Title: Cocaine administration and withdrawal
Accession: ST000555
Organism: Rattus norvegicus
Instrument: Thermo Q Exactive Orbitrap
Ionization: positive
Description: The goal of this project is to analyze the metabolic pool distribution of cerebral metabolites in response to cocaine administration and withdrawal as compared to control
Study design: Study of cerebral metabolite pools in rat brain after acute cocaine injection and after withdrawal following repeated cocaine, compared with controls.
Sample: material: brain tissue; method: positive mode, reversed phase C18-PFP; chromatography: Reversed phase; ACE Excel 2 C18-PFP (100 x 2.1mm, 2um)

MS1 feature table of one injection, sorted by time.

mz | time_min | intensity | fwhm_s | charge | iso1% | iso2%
195.0 | 1.50 | 1.0e5 | 2 | - | - | -
564.8 | 1.50 | 7.9e4 | 2 | - | - | -
297.0 | 1.50 | 4.9e4 | 2 | - | - | -
399.1 | 1.51 | 1.1e5 | 2 | - | - | -
192.0 | 1.51 | 6.8e4 | 3 | - | - | -
261.3 | 1.51 | 4.5e4 | 6 | - | - | -
561.8 | 1.51 | 3.2e4 | 2 | - | - | -
355.3 | 1.51 | 3.0e4 | 3 | - | - | -
248.0 | 1.51 | 3.0e4 | 5 | - | - | -
262.2 | 1.51 | 1.3e5 | 3 | - | - | -
191.3 | 1.51 | 3.8e4 | 3 | - | - | -
300.0 | 1.51 | 3.4e4 | 3 | - | - | -
375.1 | 1.52 | 1.1e5 | 2 | 1 | 25 | -
276.1 | 1.52 | 9.3e4 | 3 | 1 | 28 | -
438.1 | 1.52 | 5.7e4 | 2 | - | - | -
248.9 | 1.52 | 3.4e4 | 3 | - | - | -
439.3 | 1.52 | 3.2e4 | 2 | - | - | -
390.0 | 1.52 | 3.2e4 | 3 | - | - | -
379.9 | 1.53 | 9.3e4 | 2 | 1 | 25 | -
255.4 | 1.53 | 7.7e4 | 2 | - | - | -
257.2 | 1.53 | 6.5e4 | 2 | - | - | -
275.5 | 1.53 | 6.5e4 | 2 | - | - | -
510.1 | 1.53 | 5.6e4 | 2 | - | - | -
397.2 | 1.53 | 5.6e4 | 2 | - | - | -
541.4 | 1.53 | 4.9e4 | 3 | - | - | -
223.2 | 1.54 | 4.6e4 | 2 | - | - | -
586.4 | 1.54 | 3.1e4 | 3 | - | - | -
281.2 | 1.55 | 5.9e4 | 2 | 1 | 26 | -
140.2 | 1.55 | 4.5e4 | 2 | - | - | -
203.1 | 1.55 | 4.1e4 | 3 | - | - | -
379.4 | 1.55 | 3.3e4 | 3 | - | - | -
467.4 | 1.55 | 3.0e4 | 2 | - | - | -
222.2 | 1.55 | 2.9e4 | 9 | - | - | -
253.1 | 1.55 | 7.5e4 | 2 | - | - | -
302.9 | 1.55 | 4.3e4 | 2 | - | - | -
540.3 | 1.55 | 3.8e4 | 2 | - | - | -
405.3 | 1.56 | 5.2e4 | 2 | 1 | 20 | -
318.2 | 1.56 | 3.6e4 | 3 | - | - | -
364.0 | 1.56 | 3.1e4 | 4 | - | - | -
271.2 | 1.57 | 8.1e4 | 2 | - | - | -
310.2 | 1.57 | 5.1e4 | 6 | - | - | -
264.2 | 1.57 | 4.6e4 | 3 | - | - | -
468.0 | 1.57 | 3.9e4 | 2 | 1 | 21 | -
270.1 | 1.57 | 5.1e4 | 2 | - | - | -
237.1 | 1.57 | 4.5e4 | 2 | - | - | -
404.1 | 1.57 | 4.2e4 | 2 | - | - | -
95.8 | 1.57 | 4.2e4 | 3 | - | - | -
239.2 | 1.57 | 3.3e4 | 10 | - | - | -
504.4 | 1.58 | 6.4e4 | 2 | 1 | 22 | -
485.1 | 1.59 | 9.5e4 | 2 | 1 | 20 | -
243.3 | 1.59 | 8.6e4 | 2 | - | - | -
189.2 | 1.59 | 5.1e4 | 2 | - | - | -
361.3 | 1.59 | 4.8e4 | 2 | 1 | 26 | -
190.2 | 1.59 | 3.8e4 | 4 | - | - | -
369.2 | 1.59 | 2.9e4 | 3 | - | - | -
455.9 | 1.59 | 5.3e4 | 2 | - | - | -
226.2 | 1.59 | 4.0e4 | 2 | - | - | -
378.1 | 1.59 | 3.0e4 | 4 | - | - | -
162.0 | 1.60 | 7.7e4 | 12 | - | - | -
221.2 | 1.60 | 4.4e4 | 2 | - | - | -
393.1 | 1.61 | 3.5e4 | 3 | - | - | -
259.2 | 1.62 | 6.4e4 | 5 | - | - | -
96.0 | 1.62 | 6.1e4 | 3 | - | - | -
655.0 | 1.62 | 3.4e4 | 2 | - | - | -
253.2 | 1.62 | 5.7e4 | 2 | 1 | 25 | -
389.2 | 1.62 | 3.0e4 | 2 | - | - | -
339.3 | 1.63 | 7.5e4 | 2 | 1 | 22 | -
427.3 | 1.64 | 1.1e5 | 2 | - | - | -
168.2 | 1.64 | 8.2e4 | 5 | - | - | -
569.2 | 1.64 | 6.7e4 | 2 | 1 | 22 | -
210.0 | 1.64 | 6.3e4 | 2 | - | - | -
227.9 | 1.64 | 5.1e4 | 3 | - | - | -
311.2 | 1.64 | 4.7e4 | 2 | - | - | -
220.1 | 1.64 | 4.1e4 | 2 | - | - | -
264.2 | 1.64 | 3.8e4 | 4 | - | - | -
342.1 | 1.64 | 3.8e4 | 3 | 1 | 24 | -
214.2 | 1.64 | 3.1e4 | 2 | - | - | -
293.1 | 1.66 | 7.0e4 | 1 | - | - | -
298.1 | 1.66 | 5.4e4 | 2 | - | - | -
302.3 | 1.66 | 4.2e4 | 2 | - | - | -
283.1 | 1.66 | 3.7e4 | 3 | - | - | -
95.4 | 1.66 | 3.1e4 | 6 | - | - | -
479.5 | 1.67 | 3.5e4 | 2 | - | - | -
412.0 | 1.67 | 3.4e4 | 2 | - | - | -
392.9 | 1.68 | 5.0e4 | 2 | - | - | -
179.2 | 1.68 | 8.8e4 | 2 | - | - | -
319.3 | 1.69 | 1.0e5 | 5 | 1 | 27 | -
404.1 | 1.69 | 5.2e4 | 2 | - | - | -
339.2 | 1.69 | 4.3e4 | 2 | - | - | -
405.2 | 1.69 | 3.7e4 | 2 | - | - | -
138.2 | 1.69 | 3.6e4 | 14 | - | - | -
396.1 | 1.70 | 3.0e4 | 2 | - | - | -
366.2 | 1.71 | 1.2e5 | 2 | 1 | 24 | -
217.2 | 1.71 | 8.4e4 | 3 | - | - | -
100.2 | 1.71 | 7.3e4 | 2 | - | - | -
423.2 | 1.71 | 5.9e4 | 3 | 1 | 19 | -
398.3 | 1.71 | 3.5e4 | 3 | - | - | -
563.9 | 1.71 | 3.1e4 | 2 | - | - | -
133.1 | 1.71 | 8.7e4 | 2 | - | - | -
413.2 | 1.71 | 7.5e4 | 3 | - | - | -
150.2 | 1.71 | 6.6e4 | 3 | - | - | -
414.1 | 1.71 | 4.7e4 | 2 | - | - | -
192.2 | 1.72 | 5.0e4 | 2 | - | - | -
267.2 | 1.72 | 4.4e4 | 2 | - | - | -
505.7 | 1.73 | 5.4e4 | 2 | - | - | -
353.1 | 1.73 | 5.1e4 | 3 | - | - | -
241.3 | 1.73 | 4.6e4 | 3 | - | - | -
269.1 | 1.73 | 7.1e4 | 2 | - | - | -
485.4 | 1.73 | 7.0e4 | 3 | 1 | 34 | 10
456.8 | 1.73 | 5.1e4 | 2 | 1 | 21 | -
574.2 | 1.73 | 3.2e4 | 3 | 1 | 22 | -
249.1 | 1.74 | 1.5e5 | 2 | - | - | -
96.2 | 1.74 | 8.5e4 | 3 | - | - | -
525.4 | 1.74 | 4.1e4 | 2 | 1 | 32 | 24
346.1 | 1.75 | 4.2e4 | 11 | 1 | 37 | -
281.2 | 1.75 | 3.9e4 | 2 | - | - | -
283.1 | 1.75 | 8.9e4 | 2 | 1 | 21 | -
216.1 | 1.75 | 8.0e4 | 2 | - | - | -
301.1 | 1.75 | 7.3e4 | 2 | - | - | -
223.2 | 1.75 | 5.0e4 | 3 | - | - | -
161.3 | 1.75 | 4.1e4 | 19 | - | - | -
204.1 | 1.76 | 4.8e4 | 8 | - | - | -
519.7 | 1.76 | 3.8e4 | 3 | - | - | -
202.1 | 1.76 | 3.8e4 | 7 | - | - | -
201.1 | 1.77 | 7.3e4 | 2 | - | - | -
173.1 | 1.77 | 3.8e4 | 16 | - | - | -
220.1 | 1.78 | 5.5e4 | 3 | - | - | -
228.2 | 1.78 | 3.0e4 | 3 | - | - | -
105.2 | 1.79 | 3.0e4 | 23 | - | - | -
333.2 | 1.80 | 3.0e4 | 2 | - | - | -
178.1 | 1.80 | 4.0e4 | 2 | - | - | -
186.1 | 1.82 | 1.1e5 | 21 | - | - | -
185.2 | 1.82 | 5.9e4 | 15 | - | - | -
187.1 | 1.82 | 3.9e4 | 19 | - | - | -
251.2 | 1.82 | 1.1e5 | 2 | 1 | 22 | -
257.1 | 1.82 | 1.1e5 | 2 | - | - | -
385.0 | 1.82 | 1.0e5 | 2 | 1 | 14 | -
505.8 | 1.82 | 6.7e4 | 2 | 1 | 23 | -
474.0 | 1.82 | 2.9e4 | 3 | - | - | -
273.1 | 1.82 | 2.9e4 | 2 | - | - | -
586.7 | 1.84 | 5.2e4 | 3 | 1 | 28 | -
218.2 | 1.84 | 4.4e4 | 2 | - | - | -
128.3 | 1.84 | 1.0e5 | 2 | - | - | -
317.8 | 1.84 | 7.8e4 | 2 | - | - | -
532.7 | 1.84 | 6.2e4 | 2 | 1 | 38 | -
452.3 | 1.84 | 6.1e4 | 3 | - | - | -
341.8 | 1.84 | 4.1e4 | 2 | - | - | -
718.2 | 1.84 | 3.5e4 | 2 | - | - | -
172.3 | 1.85 | 1.3e5 | 2 | - | - | -
233.9 | 1.85 | 7.1e4 | 2 | - | - | -
318.1 | 1.85 | 6.2e4 | 2 | - | - | -
144.3 | 1.85 | 6.0e4 | 2 | - | - | -
344.9 | 1.85 | 5.7e4 | 3 | - | - | -
171.1 | 1.85 | 3.9e4 | 20 | - | - | -
287.0 | 1.85 | 3.7e4 | 2 | - | - | -
453.2 | 1.85 | 3.4e4 | 2 | 1 | 23 | -
305.0 | 1.85 | 3.0e4 | 2 | - | - | -
151.2 | 1.86 | 8.4e4 | 3 | - | - | -
259.2 | 1.86 | 3.6e4 | 2 | - | - | -
295.4 | 1.86 | 3.2e4 | 4 | - | - | -
335.4 | 1.86 | 3.1e4 | 6 | - | - | -
336.4 | 1.86 | 5.4e4 | 2 | - | - | -
334.1 | 1.86 | 5.2e4 | 2 | - | - | -
411.8 | 1.86 | 3.7e4 | 2 | - | - | -
264.1 | 1.86 | 3.5e4 | 2 | - | - | -
243.4 | 1.87 | 1.3e5 | 2 | 1 | 8 | -
226.0 | 1.87 | 6.5e4 | 2 | - | - | -
362.2 | 1.87 | 3.9e4 | 3 | - | - | -
485.4 | 1.87 | 3.9e4 | 2 | - | - | -
302.3 | 1.87 | 3.6e4 | 2 | - | - | -
713.2 | 1.87 | 3.1e4 | 4 | - | - | -
296.9 | 1.87 | 2.9e4 | 2 | - | - | -
277.1 | 1.88 | 9.1e4 | 2 | - | - | -
299.2 | 1.88 | 3.2e4 | 2 | - | - | -
509.8 | 1.88 | 3.0e4 | 3 | - | - | -
225.1 | 1.88 | 1.4e5 | 2 | - | - | -
525.8 | 1.88 | 3.0e4 | 1 | - | - | -
246.2 | 1.89 | 1.0e5 | 2 | - | - | -
681.9 | 1.89 | 5.8e4 | 4 | - | - | -
260.1 | 1.90 | 3.7e4 | 2 | - | - | -
404.2 | 1.90 | 8.6e4 | 4 | 1 | 41 | -
450.4 | 1.90 | 4.1e4 | 3 | - | - | -
204.2 | 1.90 | 3.9e4 | 7 | - | - | -
203.1 | 1.91 | 7.2e4 | 2 | - | - | -
413.2 | 1.91 | 6.8e4 | 2 | 1 | 15 | -
160.2 | 1.91 | 3.9e4 | 3 | - | - | -
221.1 | 1.91 | 3.6e4 | 4 | - | - | -
398.1 | 1.92 | 3.5e4 | 2 | 1 | 35 | -
301.3 | 1.92 | 3.1e4 | 3 | - | - | -
352.1 | 1.92 | 1.1e5 | 6 | 1 | 24 | 18
418.2 | 1.92 | 9.5e4 | 2 | 1 | 33 | -
161.9 | 1.92 | 7.3e4 | 6 | - | - | -
653.5 | 1.92 | 3.1e4 | 1 | 1 | 43 | 21
455.6 | 1.93 | 1.0e5 | 2 | - | - | -
478.9 | 1.93 | 8.4e4 | 2 | - | - | -
429.4 | 1.93 | 8.1e4 | 3 | 1 | 14 | 17
856.2 | 1.93 | 4.6e4 | 2 | 1 | 31 | 17
364.5 | 1.93 | 3.4e4 | 3 | - | - | -
606.9 | 1.93 | 3.3e4 | 2 | - | - | -
551.0 | 1.94 | 9.9e4 | 2 | 1 | 25 | -
